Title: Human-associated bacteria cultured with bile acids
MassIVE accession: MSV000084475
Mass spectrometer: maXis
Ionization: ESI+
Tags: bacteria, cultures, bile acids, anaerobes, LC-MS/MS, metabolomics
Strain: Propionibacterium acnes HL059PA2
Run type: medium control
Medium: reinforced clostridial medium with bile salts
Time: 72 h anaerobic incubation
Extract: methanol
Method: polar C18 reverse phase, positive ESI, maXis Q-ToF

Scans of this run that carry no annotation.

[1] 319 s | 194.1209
	[135.0439]=100
	[107.0491]=67
	[136.0472]=15
	[102.9449]=8
	[77.0408]=7
	[154.0709]=7
	[121.0651]=6
	[92.9495]=6
	[123.0877]=5

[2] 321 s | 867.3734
	[453.1667]=100
	[454.1706]=18
	[455.1721]=13
	[437.1957]=6
	[128.9542]=4
	[120.0831]=3
	[524.8308]=3
	[426.0345]=2
	[484.9192]=2
	[398.2839]=2
	[136.0741]=2

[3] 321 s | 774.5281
	[437.1931]=100
	[438.1945]=28
	[439.2014]=11
	[226.9533]=7
	[303.1258]=7
	[158.9620]=5
	[90.9771]=5
	[284.1499]=4
	[157.0831]=4
	[484.9391]=4
	[472.8450]=3
	[297.0455]=3
	[586.0395]=3
	[294.8959]=3
	[354.9250]=3
	[293.1725]=3
	[352.0149]=3
	[436.2320]=3
	[622.0872]=3
	[156.9617]=2
	[406.8395]=2
	[120.9853]=2
	[434.8680]=2
	[494.7332]=2
	[521.1434]=2
	[167.0845]=2
	[392.9357]=2
	[613.1516]=2
	[643.1196]=2
	[442.8144]=2
	[355.2149]=2
	[504.8686]=2
	[770.9922]=2
	[222.9182]=2
	[441.9777]=2
	[460.1840]=2

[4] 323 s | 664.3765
	[437.1945]=100
	[128.9504]=16
	[320.8888]=15
	[264.9290]=15
	[438.1991]=15
	[158.9630]=14
	[265.1355]=12
	[322.9359]=12
	[498.8052]=12
	[221.1568]=11
	[417.6783]=11
	[256.0574]=10
	[168.1079]=10
	[166.9781]=9
	[458.8387]=9
	[226.9515]=9
	[334.8653]=9
	[392.8875]=9
	[222.8913]=9
	[294.9000]=9
	[324.8885]=9
	[413.8481]=9
	[524.7957]=9
	[262.9284]=8
	[246.9405]=8
	[390.7945]=8
	[503.2464]=8
	[194.9276]=7
	[263.9145]=7
	[495.0426]=7
	[322.8856]=7
	[374.8644]=7
	[382.9065]=7
	[90.9783]=7
	[402.8022]=7
	[440.2338]=7

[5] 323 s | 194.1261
	[135.0443]=100
	[107.0488]=49
	[147.0483]=7
	[135.0967]=7
	[136.0414]=6
	[166.9198]=6
	[108.0508]=5

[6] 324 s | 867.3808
	[453.1625]=100
	[454.1717]=26
	[455.1718]=18
	[437.1938]=9
	[250.1759]=9
	[203.0969]=8
	[158.9695]=7
	[90.9772]=7
	[226.9508]=7
	[304.9120]=6
	[414.2085]=6
	[519.8793]=6
	[642.7617]=6
	[244.1276]=6
	[484.6929]=5
	[82.9433]=5
	[449.2583]=5
	[430.8580]=5
	[752.0352]=5
	[84.0815]=4
	[197.1285]=4
	[281.0640]=4
	[618.8973]=4
	[414.8053]=4
	[437.1541]=4
	[461.8794]=4
	[530.2270]=4
	[829.7686]=4
	[472.8601]=4
	[456.1700]=4
	[593.0851]=4
	[367.2685]=4
	[376.0735]=4
	[644.7205]=4
	[722.2111]=4
	[865.0340]=4

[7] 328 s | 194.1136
	[135.0454]=100
	[107.0486]=57
	[194.1160]=32
	[124.0520]=10
	[137.0340]=9
	[167.0801]=8
	[79.0565]=7
	[91.0510]=7
	[83.0629]=7
	[136.0524]=7
	[114.9451]=7
	[117.0362]=6
	[105.0716]=6
	[139.1480]=5

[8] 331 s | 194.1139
	[135.0441]=100
	[107.0512]=53
	[119.0500]=10
	[136.0473]=7
	[116.9946]=6
	[118.9219]=5
	[107.0259]=5
	[153.1101]=5
	[136.0836]=4

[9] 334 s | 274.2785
	[274.2772]=100
	[214.9135]=15
	[117.0696]=14
	[133.0167]=14
	[204.9359]=13
	[254.2521]=13
	[82.9456]=12
	[194.9343]=11
	[212.2318]=10
	[238.0247]=9
	[106.0887]=9
	[211.0294]=9
	[88.0776]=8
	[102.9687]=8
	[146.0213]=8
	[232.9205]=7
	[124.0894]=5
	[95.0470]=5

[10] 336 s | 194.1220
	[135.0446]=100
	[107.0492]=66
	[194.1218]=19
	[108.0520]=12
	[136.0355]=11
	[105.0483]=10
	[136.9362]=10
	[121.0315]=10
	[105.0666]=9
	[154.0712]=8
	[137.0458]=8
	[122.0248]=7
	[124.0873]=7
	[135.0876]=6
	[103.0574]=5

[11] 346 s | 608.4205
	[357.2786]=100
	[358.2815]=33
	[449.2564]=22
	[431.2487]=14
	[467.2689]=13
	[275.2020]=6
	[608.4169]=6
	[247.1679]=6
	[432.2502]=6
	[359.2845]=6
	[339.2733]=5
	[412.2688]=5
	[147.1160]=5
	[450.2604]=5
	[195.1379]=4
	[235.1691]=3
	[451.2569]=3
	[107.0836]=3
	[243.2125]=3
	[149.1325]=2
	[263.1971]=2
	[403.2615]=2
	[394.2600]=2
	[385.2579]=2
	[468.2693]=2

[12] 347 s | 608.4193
	[357.2781]=100
	[358.2818]=22
	[449.2563]=19
	[467.2737]=15
	[431.2477]=14
	[339.2655]=5
	[412.7749]=5
	[468.2656]=5
	[403.7652]=5
	[450.2573]=5
	[451.2633]=4
	[412.2767]=4
	[221.1518]=4
	[394.7644]=4
	[359.2823]=4
	[195.1400]=3
	[415.2853]=3
	[81.0706]=3
	[203.1809]=3
	[403.2602]=3
	[608.4183]=3
	[321.2537]=3
	[215.1858]=3
	[413.2392]=3
	[235.1734]=2
	[599.9218]=2
	[340.2737]=2
	[432.2461]=2
	[599.4037]=2
	[421.7818]=2
	[189.1668]=2
